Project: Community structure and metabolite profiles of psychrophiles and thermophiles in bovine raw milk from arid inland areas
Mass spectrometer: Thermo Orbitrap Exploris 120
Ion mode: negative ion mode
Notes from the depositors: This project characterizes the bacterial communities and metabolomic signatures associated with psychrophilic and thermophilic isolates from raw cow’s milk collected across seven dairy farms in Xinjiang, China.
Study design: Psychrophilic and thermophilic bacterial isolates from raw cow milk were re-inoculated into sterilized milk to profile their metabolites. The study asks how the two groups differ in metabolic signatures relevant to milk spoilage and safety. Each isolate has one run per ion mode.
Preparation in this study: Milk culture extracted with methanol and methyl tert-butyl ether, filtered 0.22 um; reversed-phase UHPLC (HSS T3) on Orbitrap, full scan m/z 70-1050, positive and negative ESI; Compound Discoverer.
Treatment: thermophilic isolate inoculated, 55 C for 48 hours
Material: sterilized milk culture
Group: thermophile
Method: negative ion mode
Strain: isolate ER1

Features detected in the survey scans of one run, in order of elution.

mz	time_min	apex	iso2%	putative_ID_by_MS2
855.1943	6.65	3.1e5	-
919.2063	6.67	3.1e5	-
299.2594	6.68	9.2e5	-
983.2185	6.68	2.7e5	-
433.1031	6.70	8.0e5	21
165.0410	6.71	1.3e7	7
166.0405	6.71	1.3e6	-
149.0097	6.71	1.0e6	-
387.0974	6.71	8.8e5	17
423.0742	6.71	3.6e5	-
269.2124	6.71	3.2e5	-
477.3622	6.71	3.3e6	5
465.3047	6.72	1.7e6	-
647.4320	6.72	5.8e5	-
609.3938	6.72	2.1e5	-
475.3466	6.73	4.9e5	-
393.2785	6.73	1.9e5	-
619.4223	6.73	1.8e6	-
403.3067	6.73	1.2e6	-
421.2965	6.73	4.6e5	-
562.4155	6.73	3.4e5	-
604.4264	6.74	5.9e5	-
772.5581	6.74	3.0e5	-
425.1973	6.74	1.2e6	-	C25H29O6-
634.4414	6.74	2.3e5	-
205.1599	6.75	4.5e5	-
621.4292	6.75	2.1e5	-
374.2915	6.75	1.9e5	-
830.5927	6.76	1.1e6	-	PC 36:2, C44H84NO8P [M+HCOO]-
680.4422	6.76	8.5e5	-
446.2241	6.76	1.9e5	-
633.4376	6.76	5.4e5	-
479.3204	6.77	1.5e6	-
472.2407	6.77	2.3e5	-
250.1451	6.77	1.8e6	-
857.6759	6.77	1.4e6	-	SM 42:2;O2, C47H93N2O6P [M+HCOO]-
547.3296	6.77	8.9e5	-	C32H43N4O4-
606.4423	6.77	8.3e5	-
593.3357	6.77	8.3e5	-	C33H45N4O6-
588.4313	6.77	7.1e5	-
